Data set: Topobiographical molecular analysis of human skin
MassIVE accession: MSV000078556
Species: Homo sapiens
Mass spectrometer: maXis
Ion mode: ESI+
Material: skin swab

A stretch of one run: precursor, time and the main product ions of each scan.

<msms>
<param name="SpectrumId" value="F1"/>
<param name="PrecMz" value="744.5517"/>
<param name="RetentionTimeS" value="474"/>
<mzs>97.100 177.116 313.310 337.101 363.253 381.108 385.234 386.236 503.303 727.557</mzs>
<intensities>36 27 35 96 29 31 98 49 27 100</intensities>
</msms>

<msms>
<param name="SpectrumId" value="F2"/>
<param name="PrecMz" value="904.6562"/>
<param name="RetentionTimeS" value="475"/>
<mzs>115.109 173.154 231.194 233.171 289.233 290.237 337.107 365.139 379.226 902.655</mzs>
<intensities>69 60 100 46 42 42 93 52 40 69</intensities>
</msms>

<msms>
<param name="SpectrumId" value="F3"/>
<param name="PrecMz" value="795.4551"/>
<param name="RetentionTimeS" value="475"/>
<mzs>146.091 219.132 249.211 282.213 337.110 365.129 385.233 577.286 578.295 709.415</mzs>
<intensities>32 34 32 33 92 54 100 36 35 37</intensities>
</msms>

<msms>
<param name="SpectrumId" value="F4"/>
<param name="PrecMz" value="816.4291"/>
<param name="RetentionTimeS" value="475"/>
<mzs>105.033 111.043 177.089 337.106 377.196 501.282 577.299 599.279 617.274 799.443</mzs>
<intensities>17 12 16 11 16 12 100 15 12 32</intensities>
</msms>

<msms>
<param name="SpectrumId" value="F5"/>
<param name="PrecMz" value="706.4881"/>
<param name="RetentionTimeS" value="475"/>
<mzs>163.074 193.152 327.953 344.154 365.133 366.135 432.236 702.555 703.570 704.491</mzs>
<intensities>9 4 4 4 100 35 4 11 6 5</intensities>
</msms>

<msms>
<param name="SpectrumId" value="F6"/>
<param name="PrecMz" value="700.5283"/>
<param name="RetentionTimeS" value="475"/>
<mzs>133.084 163.072 177.111 313.306 337.102 338.105 357.334 683.530 684.529 685.533</mzs>
<intensities>18 27 20 18 100 22 19 97 27 25</intensities>
</msms>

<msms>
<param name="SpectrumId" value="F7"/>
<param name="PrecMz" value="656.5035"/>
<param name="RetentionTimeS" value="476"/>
<mzs>133.085 177.109 265.161 309.188 313.308 357.332 415.252 639.502 640.503 641.508</mzs>
<intensities>8 8 9 7 13 13 13 100 26 9</intensities>
</msms>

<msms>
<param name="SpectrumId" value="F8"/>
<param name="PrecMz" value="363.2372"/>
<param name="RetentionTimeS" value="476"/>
<mzs>105.032 121.028 149.020 149.064 151.095 157.070 163.075 164.075 243.096 317.188</mzs>
<intensities>65 11 100 12 22 11 77 25 18 15</intensities>
</msms>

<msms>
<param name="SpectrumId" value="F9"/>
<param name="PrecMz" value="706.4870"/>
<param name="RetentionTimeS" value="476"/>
<mzs>163.071 250.107 337.100 365.133 366.135 367.140 542.435 663.457 687.473 703.564</mzs>
<intensities>6 4 5 100 21 11 5 5 5 6</intensities>
</msms>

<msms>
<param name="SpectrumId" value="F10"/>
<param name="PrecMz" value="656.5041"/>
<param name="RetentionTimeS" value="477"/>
<mzs>133.084 177.111 221.137 265.163 313.307 314.310 357.335 415.252 639.502 640.504</mzs>
<intensities>17 16 12 7 16 6 10 13 100 40</intensities>
</msms>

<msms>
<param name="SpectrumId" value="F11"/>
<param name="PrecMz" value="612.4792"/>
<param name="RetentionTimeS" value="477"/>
<mzs>133.085 177.111 313.309 357.329 358.336 371.226 372.231 595.475 596.482 597.482</mzs>
<intensities>15 12 8 14 7 16 7 100 38 15</intensities>
</msms>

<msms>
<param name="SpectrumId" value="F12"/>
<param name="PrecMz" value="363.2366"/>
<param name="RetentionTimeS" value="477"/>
<mzs>105.032 106.036 107.036 121.028 149.021 163.074 164.077 173.134 243.099 321.106</mzs>
<intensities>36 13 13 16 75 45 100 17 52 17</intensities>
</msms>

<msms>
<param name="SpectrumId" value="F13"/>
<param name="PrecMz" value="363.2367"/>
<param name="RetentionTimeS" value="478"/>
<mzs>93.030 105.031 106.037 149.022 163.075 164.078 227.141 243.097 263.161 361.203</mzs>
<intensities>15 22 15 100 55 64 16 20 17 17</intensities>
</msms>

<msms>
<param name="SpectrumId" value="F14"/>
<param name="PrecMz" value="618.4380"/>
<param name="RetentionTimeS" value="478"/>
<mzs>119.085 156.187 166.086 177.093 259.093 320.230 482.374 597.481 614.520 615.517</mzs>
<intensities>42 46 44 44 48 44 44 68 54 100</intensities>
</msms>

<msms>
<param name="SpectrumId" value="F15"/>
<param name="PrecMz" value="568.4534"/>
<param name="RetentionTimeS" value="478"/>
<mzs>105.033 133.085 177.089 177.110 221.137 313.306 327.198 357.335 551.450 552.455</mzs>
<intensities>6 12 21 8 6 7 23 7 100 28</intensities>
</msms>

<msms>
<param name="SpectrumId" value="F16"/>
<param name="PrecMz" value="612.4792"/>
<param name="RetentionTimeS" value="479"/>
<mzs>133.085 177.112 213.111 309.186 313.308 357.337 371.220 372.230 595.478 596.481</mzs>
<intensities>11 13 12 12 17 15 14 14 100 24</intensities>
</msms>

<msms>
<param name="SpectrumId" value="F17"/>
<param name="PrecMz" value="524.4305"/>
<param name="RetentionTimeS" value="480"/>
<mzs>133.084 177.110 221.136 225.254 283.174 313.307 357.335 507.424 508.427 509.431</mzs>
<intensities>10 8 3 3 16 10 6 100 25 5</intensities>
</msms>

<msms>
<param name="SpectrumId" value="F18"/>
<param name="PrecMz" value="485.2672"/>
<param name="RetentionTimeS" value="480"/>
<mzs>135.121 177.088 178.094 205.113 319.135 411.336 465.409 466.394 471.363 483.344</mzs>
<intensities>54 56 54 56 56 54 100 74 79 72</intensities>
</msms>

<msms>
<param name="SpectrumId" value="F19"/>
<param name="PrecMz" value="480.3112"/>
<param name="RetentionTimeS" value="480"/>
<mzs>105.032 129.052 133.085 177.089 178.092 239.147 313.307 341.265 463.396 464.400</mzs>
<intensities>13 9 7 100 20 16 6 11 49 16</intensities>
</msms>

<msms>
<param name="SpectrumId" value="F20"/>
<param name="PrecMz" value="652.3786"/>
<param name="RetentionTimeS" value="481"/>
<mzs>105.032 177.089 178.093 201.110 313.234 314.238 337.102 377.194 378.197 635.369</mzs>
<intensities>22 100 19 13 54 15 30 49 14 23</intensities>
</msms>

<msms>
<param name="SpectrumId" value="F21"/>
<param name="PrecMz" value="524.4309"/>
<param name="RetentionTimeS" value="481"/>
<mzs>133.084 177.110 221.137 283.173 313.308 357.333 419.371 507.424 508.426 509.429</mzs>
<intensities>9 7 3 15 8 4 2 100 26 5</intensities>
</msms>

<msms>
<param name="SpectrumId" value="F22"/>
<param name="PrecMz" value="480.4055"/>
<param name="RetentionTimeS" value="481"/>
<mzs>105.031 133.084 177.089 239.147 313.307 341.266 357.332 463.398 464.400 465.401</mzs>
<intensities>7 10 37 27 7 5 5 100 25 6</intensities>
</msms>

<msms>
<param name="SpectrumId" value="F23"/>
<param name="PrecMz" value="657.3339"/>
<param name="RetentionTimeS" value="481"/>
<mzs>105.030 133.091 150.066 177.090 199.099 283.259 339.107 369.179 504.989 625.414</mzs>
<intensities>83 52 48 100 50 85 52 81 48 75</intensities>
</msms>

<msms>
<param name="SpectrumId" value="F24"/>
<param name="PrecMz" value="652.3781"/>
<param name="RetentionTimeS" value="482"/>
<mzs>177.089 201.115 313.233 337.100 338.105 339.106 365.135 377.194 379.195 513.339</mzs>
<intensities>16 12 26 100 24 11 17 11 12 10</intensities>
</msms>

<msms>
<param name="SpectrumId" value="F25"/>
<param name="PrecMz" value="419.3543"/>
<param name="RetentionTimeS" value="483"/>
<mzs>133.084 134.089 141.157 151.096 177.108 195.120 196.124 211.151 357.334 375.338</mzs>
<intensities>54 11 14 24 33 100 12 8 9 10</intensities>
</msms>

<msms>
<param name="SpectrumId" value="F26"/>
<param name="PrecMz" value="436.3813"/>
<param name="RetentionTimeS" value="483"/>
<mzs>133.085 151.094 177.111 195.121 196.123 313.308 375.344 419.371 420.375 421.376</mzs>
<intensities>12 2 6 35 4 3 1 100 20 3</intensities>
</msms>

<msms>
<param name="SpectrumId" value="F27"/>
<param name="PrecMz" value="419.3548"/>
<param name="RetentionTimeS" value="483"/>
<mzs>133.085 151.093 177.109 195.120 196.125 225.251 269.287 313.307 375.346 417.182</mzs>
<intensities>56 14 40 100 15 12 11 12 13 19</intensities>
</msms>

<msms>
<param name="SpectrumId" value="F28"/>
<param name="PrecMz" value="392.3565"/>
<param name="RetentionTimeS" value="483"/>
<mzs>108.071 133.084 151.095 152.100 155.177 169.192 225.256 313.307 375.344 376.348</mzs>
<intensities>3 26 100 8 3 5 4 9 96 24</intensities>
</msms>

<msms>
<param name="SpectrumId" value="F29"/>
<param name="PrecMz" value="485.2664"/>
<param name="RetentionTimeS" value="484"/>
<mzs>106.040 141.112 174.161 178.092 180.101 313.277 405.353 465.369 465.398 466.400</mzs>
<intensities>88 76 82 100 76 91 85 88 79 88</intensities>
</msms>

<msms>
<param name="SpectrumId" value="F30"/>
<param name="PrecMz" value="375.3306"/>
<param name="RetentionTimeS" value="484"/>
<mzs>107.067 109.102 127.146 133.085 151.095 152.104 155.178 183.212 192.175 313.313</mzs>
<intensities>11 7 7 37 100 8 13 12 7 11</intensities>
</msms>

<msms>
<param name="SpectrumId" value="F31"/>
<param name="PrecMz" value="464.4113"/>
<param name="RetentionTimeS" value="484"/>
<mzs>105.032 129.055 147.114 177.089 178.096 231.210 269.211 341.269 419.367 421.366</mzs>
<intensities>27 10 6 100 21 9 17 11 16 14</intensities>
</msms>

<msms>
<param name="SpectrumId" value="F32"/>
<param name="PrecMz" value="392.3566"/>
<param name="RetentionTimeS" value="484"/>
<mzs>125.130 133.085 141.160 151.095 152.098 155.173 225.254 313.304 375.344 376.348</mzs>
<intensities>4 25 4 100 7 4 5 5 82 26</intensities>
</msms>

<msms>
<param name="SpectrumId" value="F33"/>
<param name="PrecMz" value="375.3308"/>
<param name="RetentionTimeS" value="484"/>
<mzs>89.058 107.068 133.084 135.001 139.144 151.095 152.097 155.176 235.068 269.292</mzs>
<intensities>12 17 32 9 10 100 12 19 10 10</intensities>
</msms>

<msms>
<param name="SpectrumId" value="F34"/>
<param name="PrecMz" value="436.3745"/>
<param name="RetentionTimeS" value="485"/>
<mzs>107.961 133.084 153.032 175.109 177.111 195.120 223.075 419.371 420.374 421.382</mzs>
<intensities>8 30 12 8 8 35 8 100 45 10</intensities>
</msms>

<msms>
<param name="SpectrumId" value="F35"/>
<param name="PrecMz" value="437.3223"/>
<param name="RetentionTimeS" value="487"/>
<mzs>141.072 149.976 185.127 213.126 238.165 371.266 393.304 419.359 421.368 435.317</mzs>
<intensities>92 71 74 71 71 74 71 100 71 92</intensities>
</msms>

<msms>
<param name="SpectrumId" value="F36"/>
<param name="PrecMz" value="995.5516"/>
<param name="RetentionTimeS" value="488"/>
<mzs>179.085 201.116 305.176 441.368 561.526 723.405 777.398 869.424 870.451 992.710</mzs>
<intensities>66 66 66 73 76 88 100 71 83 73</intensities>
</msms>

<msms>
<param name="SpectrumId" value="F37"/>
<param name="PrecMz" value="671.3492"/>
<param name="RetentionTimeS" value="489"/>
<mzs>133.086 177.090 219.120 243.209 313.276 331.715 382.726 401.219 483.355 535.025</mzs>
<intensities>60 100 60 64 81 60 60 95 64 74</intensities>
</msms>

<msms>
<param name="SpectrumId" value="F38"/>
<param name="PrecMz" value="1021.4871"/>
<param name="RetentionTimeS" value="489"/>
<mzs>177.091 255.154 423.190 477.240 677.356 778.412 799.384 800.391 817.392 818.401</mzs>
<intensities>27 27 37 31 31 35 100 77 36 28</intensities>
</msms>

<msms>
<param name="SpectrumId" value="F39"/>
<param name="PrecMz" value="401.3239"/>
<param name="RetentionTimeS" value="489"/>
<mzs>95.050 120.090 121.100 145.100 159.117 207.131 291.264 383.323 384.334 399.246</mzs>
<intensities>35 32 65 33 39 33 100 40 35 88</intensities>
</msms>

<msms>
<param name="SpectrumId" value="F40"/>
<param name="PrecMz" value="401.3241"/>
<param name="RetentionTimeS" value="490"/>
<mzs>105.068 121.063 143.081 159.115 291.268 292.269 383.327 384.318 399.244 399.303</mzs>
<intensities>49 37 39 29 100 34 34 34 62 58</intensities>
</msms>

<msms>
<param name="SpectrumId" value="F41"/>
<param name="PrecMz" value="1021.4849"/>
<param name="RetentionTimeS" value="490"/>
<mzs>122.063 177.089 255.160 423.194 545.248 778.420 799.387 800.385 817.395 818.403</mzs>
<intensities>20 40 21 26 24 24 100 54 68 34</intensities>
</msms>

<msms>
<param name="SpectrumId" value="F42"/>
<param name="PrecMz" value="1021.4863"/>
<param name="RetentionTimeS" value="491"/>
<mzs>177.087 255.160 561.378 623.312 799.390 800.387 801.398 817.394 818.396 1000.540</mzs>
<intensities>40 21 25 24 100 52 21 46 25 23</intensities>
</msms>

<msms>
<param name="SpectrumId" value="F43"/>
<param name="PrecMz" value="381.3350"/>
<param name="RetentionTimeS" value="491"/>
<mzs>91.054 129.067 131.080 133.099 145.099 173.140 223.145 255.210 338.104 364.310</mzs>
<intensities>55 100 53 62 72 68 72 89 55 53</intensities>
</msms>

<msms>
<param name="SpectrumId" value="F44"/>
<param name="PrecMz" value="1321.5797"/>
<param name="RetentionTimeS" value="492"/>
<mzs>177.089 377.193 378.196 401.217 745.341 799.390 945.449 1316.673 1317.681 1318.687</mzs>
<intensities>100 57 28 26 26 39 30 28 84 35</intensities>
</msms>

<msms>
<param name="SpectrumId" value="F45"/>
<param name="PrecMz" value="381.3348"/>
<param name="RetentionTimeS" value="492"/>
<mzs>105.068 116.059 133.099 145.100 146.108 159.114 213.158 255.205 256.215 275.269</mzs>
<intensities>100 55 73 75 63 82 55 70 63 55</intensities>
</msms>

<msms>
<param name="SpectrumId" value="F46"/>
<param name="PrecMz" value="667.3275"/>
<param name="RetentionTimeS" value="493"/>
<mzs>105.031 129.055 177.089 201.110 327.253 328.191 377.195 497.775 664.929 665.496</mzs>
<intensities>12 13 100 23 11 13 18 12 13 21</intensities>
</msms>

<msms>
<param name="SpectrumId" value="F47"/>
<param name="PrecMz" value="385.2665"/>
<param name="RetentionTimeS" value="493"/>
<mzs>104.970 105.070 129.057 167.146 216.184 245.125 269.096 289.131 365.340 382.355</mzs>
<intensities>24 24 25 23 24 100 29 25 43 23</intensities>
</msms>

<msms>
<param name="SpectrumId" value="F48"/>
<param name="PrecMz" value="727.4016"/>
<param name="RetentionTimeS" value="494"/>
<mzs>163.071 191.110 243.111 337.103 338.099 343.157 365.134 366.137 367.140 483.363</mzs>
<intensities>7 4 4 10 5 4 100 18 7 4</intensities>
</msms>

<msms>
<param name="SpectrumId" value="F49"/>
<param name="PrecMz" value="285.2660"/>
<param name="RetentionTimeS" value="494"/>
<mzs>103.074 111.077 139.111 145.124 149.057 167.139 173.149 230.217 241.211 247.242</mzs>
<intensities>76 61 69 60 100 77 79 60 55 55</intensities>
</msms>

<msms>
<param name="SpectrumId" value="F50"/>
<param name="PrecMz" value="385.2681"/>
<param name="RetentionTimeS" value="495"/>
<mzs>111.042 136.119 175.156 239.232 245.122 253.223 329.240 333.312 341.212 369.334</mzs>
<intensities>42 43 55 42 100 53 42 40 40 49</intensities>
</msms>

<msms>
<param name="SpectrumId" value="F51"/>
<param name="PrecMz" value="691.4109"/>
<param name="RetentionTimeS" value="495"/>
<mzs>125.095 171.097 227.126 397.219 415.229 416.235 483.368 484.358 653.460 689.468</mzs>
<intensities>37 21 74 61 100 50 58 22 66 26</intensities>
</msms>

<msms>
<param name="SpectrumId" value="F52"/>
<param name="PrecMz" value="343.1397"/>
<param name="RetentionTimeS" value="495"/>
<mzs>105.032 106.034 147.022 147.121 163.074 163.150 164.075 241.242 302.145 328.072</mzs>
<intensities>19 6 6 7 100 6 11 6 7 10</intensities>
</msms>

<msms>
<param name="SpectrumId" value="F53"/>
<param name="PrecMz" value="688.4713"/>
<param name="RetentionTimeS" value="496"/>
<mzs>125.094 227.125 397.220 398.224 415.231 416.231 483.364 484.369 653.461 654.464</mzs>
<intensities>27 100 68 24 84 21 51 17 62 42</intensities>
</msms>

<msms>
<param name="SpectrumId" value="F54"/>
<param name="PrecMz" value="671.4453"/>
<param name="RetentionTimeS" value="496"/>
<mzs>125.093 227.128 397.220 398.225 415.229 416.233 483.363 484.368 653.460 654.470</mzs>
<intensities>36 76 100 20 70 36 70 34 81 28</intensities>
</msms>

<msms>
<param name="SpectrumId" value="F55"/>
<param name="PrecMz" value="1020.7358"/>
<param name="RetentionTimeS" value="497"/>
<mzs>111.046 173.153 197.137 231.101 231.191 249.202 307.940 309.197 481.379 1003.741</mzs>
<intensities>51 44 46 42 100 47 51 42 53 47</intensities>
</msms>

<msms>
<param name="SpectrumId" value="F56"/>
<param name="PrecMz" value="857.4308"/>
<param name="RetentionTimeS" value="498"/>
<mzs>105.032 129.056 177.090 313.245 377.196 399.175 423.210 481.279 545.232 853.498</mzs>
<intensities>100 34 87 32 40 62 43 33 80 69</intensities>
</msms>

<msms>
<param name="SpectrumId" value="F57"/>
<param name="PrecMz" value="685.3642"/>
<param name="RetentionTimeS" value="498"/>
<mzs>105.033 109.061 123.075 177.090 178.092 261.107 276.153 321.115 603.441 681.451</mzs>
<intensities>58 81 56 100 75 87 58 67 87 58</intensities>
</msms>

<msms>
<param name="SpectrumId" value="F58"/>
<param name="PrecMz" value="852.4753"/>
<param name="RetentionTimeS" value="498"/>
<mzs>111.042 177.089 201.112 213.160 313.232 377.196 507.357 513.335 577.291 650.558</mzs>
<intensities>49 46 67 33 100 43 40 74 35 39</intensities>
</msms>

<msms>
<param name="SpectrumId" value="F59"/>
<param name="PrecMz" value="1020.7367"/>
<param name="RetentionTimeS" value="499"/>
<mzs>115.110 117.090 173.149 174.159 231.194 233.172 289.236 1003.749 1004.769 1005.793</mzs>
<intensities>48 64 84 53 100 48 85 49 46 38</intensities>
</msms>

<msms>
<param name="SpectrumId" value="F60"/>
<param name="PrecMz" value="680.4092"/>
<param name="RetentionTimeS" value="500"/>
<mzs>177.089 337.100 341.265 342.271 365.133 366.137 377.193 378.200 541.372 663.409</mzs>
<intensities>89 43 62 18 100 32 39 17 20 14</intensities>
</msms>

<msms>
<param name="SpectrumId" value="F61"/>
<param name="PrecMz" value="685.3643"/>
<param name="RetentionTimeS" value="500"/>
<mzs>177.089 178.093 179.093 321.103 342.267 377.197 399.169 545.241 599.431 668.485</mzs>
<intensities>100 84 38 34 38 66 39 39 51 41</intensities>
</msms>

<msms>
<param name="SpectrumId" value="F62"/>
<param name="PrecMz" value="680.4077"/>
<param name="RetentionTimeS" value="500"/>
<mzs>105.031 177.089 337.101 341.265 365.133 366.135 377.192 378.194 541.371 663.408</mzs>
<intensities>25 100 47 58 88 16 30 11 15 20</intensities>
</msms>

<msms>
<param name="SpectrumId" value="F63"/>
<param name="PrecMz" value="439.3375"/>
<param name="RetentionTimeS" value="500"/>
<mzs>95.046 107.084 117.067 135.078 189.155 227.144 239.171 249.152 273.178 341.700</mzs>
<intensities>63 97 66 71 100 77 74 71 69 71</intensities>
</msms>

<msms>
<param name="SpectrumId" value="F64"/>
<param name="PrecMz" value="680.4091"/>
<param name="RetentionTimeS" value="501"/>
<mzs>105.031 177.089 337.103 341.266 342.269 365.134 377.194 378.197 541.371 663.407</mzs>
<intensities>19 100 23 63 16 41 46 12 18 14</intensities>
</msms>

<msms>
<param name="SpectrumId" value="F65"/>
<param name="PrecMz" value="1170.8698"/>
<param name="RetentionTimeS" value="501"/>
<mzs>147.112 175.144 257.228 397.381 398.385 399.393 594.470 595.471 599.422 600.430</mzs>
<intensities>12 9 8 100 40 9 63 15 56 12</intensities>
</msms>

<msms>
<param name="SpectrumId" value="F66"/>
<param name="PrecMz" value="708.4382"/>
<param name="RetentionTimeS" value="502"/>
<mzs>177.090 251.010 341.267 342.285 365.134 366.137 367.142 593.376 705.387 706.388</mzs>
<intensities>6 6 7 5 100 38 7 5 13 8</intensities>
</msms>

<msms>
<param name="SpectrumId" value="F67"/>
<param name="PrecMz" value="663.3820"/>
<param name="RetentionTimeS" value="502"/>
<mzs>105.032 177.089 341.267 342.268 365.132 377.192 455.374 505.239 507.382 541.366</mzs>
<intensities>31 100 66 14 19 46 10 15 11 18</intensities>
</msms>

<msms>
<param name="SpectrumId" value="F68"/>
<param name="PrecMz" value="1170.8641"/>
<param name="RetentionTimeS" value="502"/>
<mzs>149.134 161.137 262.257 397.380 398.383 399.393 594.473 595.474 599.424 600.438</mzs>
<intensities>10 10 8 100 16 10 25 15 49 16</intensities>
</msms>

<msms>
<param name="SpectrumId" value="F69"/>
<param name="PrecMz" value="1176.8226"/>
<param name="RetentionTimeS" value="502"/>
<mzs>129.053 172.083 183.115 193.194 397.384 398.379 594.475 599.425 600.430 601.427</mzs>
<intensities>6 6 7 6 7 16 12 100 45 13</intensities>
</msms>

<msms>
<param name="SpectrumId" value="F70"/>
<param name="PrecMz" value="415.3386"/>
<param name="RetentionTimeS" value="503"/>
<mzs>123.080 128.061 135.080 137.132 141.091 142.120 156.087 159.122 233.073 235.175</mzs>
<intensities>49 41 47 41 57 41 100 43 43 47</intensities>
</msms>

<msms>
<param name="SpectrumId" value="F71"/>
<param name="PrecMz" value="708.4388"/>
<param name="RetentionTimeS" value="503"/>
<mzs>135.002 261.107 265.213 331.205 365.134 366.135 634.428 705.396 705.461 706.379</mzs>
<intensities>8 6 5 5 100 24 5 11 7 5</intensities>
</msms>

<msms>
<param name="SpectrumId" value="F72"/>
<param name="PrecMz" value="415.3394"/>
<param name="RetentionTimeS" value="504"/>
<mzs>92.060 93.068 108.087 115.056 132.990 171.112 173.128 205.158 241.192 396.357</mzs>
<intensities>76 100 70 70 64 64 64 67 67 67</intensities>
</msms>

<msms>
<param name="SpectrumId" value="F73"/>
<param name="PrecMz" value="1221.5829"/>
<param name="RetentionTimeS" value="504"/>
<mzs>177.087 201.112 377.189 456.261 599.283 977.525 999.490 1000.490 1081.455 1082.477</mzs>
<intensities>41 30 32 25 21 20 100 47 25 22</intensities>
</msms>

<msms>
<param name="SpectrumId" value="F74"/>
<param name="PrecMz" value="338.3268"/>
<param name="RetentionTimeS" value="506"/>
<mzs>95.083 114.089 135.114 139.144 177.163 184.167 254.245 303.302 321.313 322.318</mzs>
<intensities>42 60 32 29 32 45 53 61 100 39</intensities>
</msms>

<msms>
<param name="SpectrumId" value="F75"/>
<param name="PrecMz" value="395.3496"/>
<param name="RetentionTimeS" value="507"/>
<mzs>131.082 133.098 145.098 147.120 159.115 161.132 213.161 247.241 377.324 393.294</mzs>
<intensities>60 100 71 46 89 70 68 57 54 70</intensities>
</msms>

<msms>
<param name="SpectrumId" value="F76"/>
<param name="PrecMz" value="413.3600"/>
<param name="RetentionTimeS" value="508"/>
<mzs>119.083 131.086 159.115 175.143 199.148 241.194 301.136 395.366 396.371 411.362</mzs>
<intensities>15 9 16 10 11 13 21 100 27 51</intensities>
</msms>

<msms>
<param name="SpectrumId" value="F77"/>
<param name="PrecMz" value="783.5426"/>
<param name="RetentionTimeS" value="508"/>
<mzs>129.055 191.027 262.249 277.229 337.099 365.132 371.307 393.295 394.298 413.263</mzs>
<intensities>7 7 9 7 8 9 7 100 42 60</intensities>
</msms>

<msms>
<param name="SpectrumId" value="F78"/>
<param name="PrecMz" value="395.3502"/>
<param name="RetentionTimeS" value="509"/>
<mzs>105.069 119.084 133.100 145.099 159.116 177.159 201.163 213.161 255.211 393.295</mzs>
<intensities>36 31 90 100 69 29 33 33 45 32</intensities>
</msms>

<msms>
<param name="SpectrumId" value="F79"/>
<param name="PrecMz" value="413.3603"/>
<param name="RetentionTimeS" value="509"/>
<mzs>93.068 159.115 162.134 199.146 261.255 275.267 395.364 396.364 397.371 411.361</mzs>
<intensities>29 29 33 29 30 30 100 60 34 53</intensities>
</msms>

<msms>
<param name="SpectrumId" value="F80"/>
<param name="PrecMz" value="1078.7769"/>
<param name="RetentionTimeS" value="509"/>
<mzs>115.112 117.088 173.152 337.309 522.218 553.378 637.400 652.030 871.631 1061.785</mzs>
<intensities>79 77 100 51 42 47 47 42 44 68</intensities>
</msms>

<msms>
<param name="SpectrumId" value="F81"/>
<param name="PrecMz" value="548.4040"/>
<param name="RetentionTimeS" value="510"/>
<mzs>115.110 117.091 173.152 233.174 298.736 327.759 539.908 540.413 540.907 542.389</mzs>
<intensities>23 23 22 22 22 17 100 72 18 20</intensities>
</msms>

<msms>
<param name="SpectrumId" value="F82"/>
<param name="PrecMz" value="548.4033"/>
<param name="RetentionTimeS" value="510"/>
<mzs>115.111 173.152 233.176 269.719 295.222 539.912 540.412 540.917 542.389 542.885</mzs>
<intensities>24 26 16 39 26 100 70 34 24 17</intensities>
</msms>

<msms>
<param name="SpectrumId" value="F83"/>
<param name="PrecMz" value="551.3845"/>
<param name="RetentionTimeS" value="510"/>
<mzs>277.215 295.222 539.910 540.411 540.919 542.391 543.400 548.423 548.924 549.427</mzs>
<intensities>36 42 100 96 51 64 23 78 92 68</intensities>
</msms>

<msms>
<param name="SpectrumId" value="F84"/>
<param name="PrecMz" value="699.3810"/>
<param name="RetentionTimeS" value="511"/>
<mzs>105.030 127.111 133.063 149.098 161.094 163.074 225.105 337.108 365.134 389.779</mzs>
<intensities>100 66 68 82 74 92 66 87 84 68</intensities>
</msms>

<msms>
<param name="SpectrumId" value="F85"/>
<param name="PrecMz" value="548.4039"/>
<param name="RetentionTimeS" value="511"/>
<mzs>115.109 173.151 231.195 233.173 269.716 539.911 540.409 540.913 542.389 542.896</mzs>
<intensities>24 40 24 18 23 100 61 25 21 20</intensities>
</msms>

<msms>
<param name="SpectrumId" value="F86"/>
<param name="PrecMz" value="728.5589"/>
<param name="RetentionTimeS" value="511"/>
<mzs>177.114 199.127 227.126 301.133 337.103 338.108 341.336 365.133 483.351 711.557</mzs>
<intensities>10 7 9 8 100 17 8 10 8 15</intensities>
</msms>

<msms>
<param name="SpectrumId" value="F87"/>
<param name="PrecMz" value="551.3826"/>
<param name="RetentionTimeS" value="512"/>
<mzs>173.151 295.223 539.912 540.410 540.911 542.389 542.895 548.423 548.924 549.423</mzs>
<intensities>40 21 83 64 27 39 36 90 100 67</intensities>
</msms>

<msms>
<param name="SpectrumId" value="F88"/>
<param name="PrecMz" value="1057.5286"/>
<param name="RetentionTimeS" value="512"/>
<mzs>177.089 289.233 545.226 599.284 681.391 881.485 937.563 945.455 946.447 1054.795</mzs>
<intensities>53 79 53 100 87 53 68 97 52 66</intensities>
</msms>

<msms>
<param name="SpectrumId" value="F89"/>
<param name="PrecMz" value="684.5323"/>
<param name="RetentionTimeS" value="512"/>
<mzs>97.098 261.108 267.159 310.198 351.256 355.277 667.529 668.534 681.569 682.516</mzs>
<intensities>47 52 39 52 49 65 87 100 41 40</intensities>
</msms>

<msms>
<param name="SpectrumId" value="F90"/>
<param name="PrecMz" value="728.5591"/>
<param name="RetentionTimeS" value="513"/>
<mzs>109.065 145.098 155.108 177.101 227.126 309.281 337.102 338.104 429.251 568.504</mzs>
<intensities>6 5 5 6 6 5 100 26 6 9</intensities>
</msms>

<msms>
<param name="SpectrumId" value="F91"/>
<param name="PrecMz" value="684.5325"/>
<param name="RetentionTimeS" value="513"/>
<mzs>133.085 261.104 356.289 365.133 366.141 367.139 411.233 667.532 668.539 681.445</mzs>
<intensities>40 23 20 36 23 22 31 100 51 24</intensities>
</msms>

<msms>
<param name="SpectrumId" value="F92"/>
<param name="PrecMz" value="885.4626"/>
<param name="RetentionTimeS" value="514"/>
<mzs>129.051 137.056 177.088 365.132 377.187 513.360 545.226 563.040 572.387 763.453</mzs>
<intensities>56 54 58 100 66 74 54 54 92 52</intensities>
</msms>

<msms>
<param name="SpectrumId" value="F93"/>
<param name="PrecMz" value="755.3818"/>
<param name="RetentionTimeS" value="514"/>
<mzs>105.027 149.054 271.708 337.099 360.176 365.134 366.137 367.144 737.580 751.581</mzs>
<intensities>4 4 4 5 7 100 24 15 5 5</intensities>
</msms>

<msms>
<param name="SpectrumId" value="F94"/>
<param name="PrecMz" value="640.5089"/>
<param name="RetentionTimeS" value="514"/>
<mzs>177.110 296.201 298.301 365.128 371.223 385.360 589.484 623.507 624.511 638.458</mzs>
<intensities>22 20 18 22 30 22 18 100 72 20</intensities>
</msms>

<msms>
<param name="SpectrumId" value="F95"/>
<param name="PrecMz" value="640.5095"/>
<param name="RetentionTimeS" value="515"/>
<mzs>101.074 133.083 177.110 210.129 221.138 227.124 371.217 385.369 623.512 624.507</mzs>
<intensities>16 19 31 14 23 18 27 16 100 31</intensities>
</msms>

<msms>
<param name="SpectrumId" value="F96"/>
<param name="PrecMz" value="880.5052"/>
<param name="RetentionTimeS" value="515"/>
<mzs>105.031 111.042 177.089 341.264 365.143 377.198 378.194 563.368 578.297 763.428</mzs>
<intensities>20 17 100 45 34 56 20 16 15 19</intensities>
</msms>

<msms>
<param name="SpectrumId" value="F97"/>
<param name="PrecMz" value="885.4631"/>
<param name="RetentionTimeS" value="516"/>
<mzs>105.032 177.089 201.109 377.193 423.198 509.308 545.238 599.279 763.463 882.548</mzs>
<intensities>32 100 26 27 29 53 77 24 24 41</intensities>
</msms>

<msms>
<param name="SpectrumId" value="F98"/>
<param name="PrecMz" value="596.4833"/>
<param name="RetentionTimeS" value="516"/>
<mzs>133.083 134.083 219.135 265.164 327.200 341.338 405.348 579.479 580.483 581.488</mzs>
<intensities>15 7 7 10 14 9 10 100 20 18</intensities>
</msms>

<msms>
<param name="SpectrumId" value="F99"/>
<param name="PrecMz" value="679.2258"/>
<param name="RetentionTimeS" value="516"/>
<mzs>231.135 283.264 284.264 301.219 337.102 338.106 365.133 366.139 367.137 677.635</mzs>
<intensities>6 12 10 8 60 17 100 31 8 7</intensities>
</msms>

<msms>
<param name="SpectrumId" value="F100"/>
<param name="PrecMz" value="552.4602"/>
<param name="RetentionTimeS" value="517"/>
<mzs>133.083 177.109 265.164 283.173 341.338 447.395 535.453 536.455 537.462 550.425</mzs>
<intensities>23 20 12 25 10 10 100 37 11 11</intensities>
</msms>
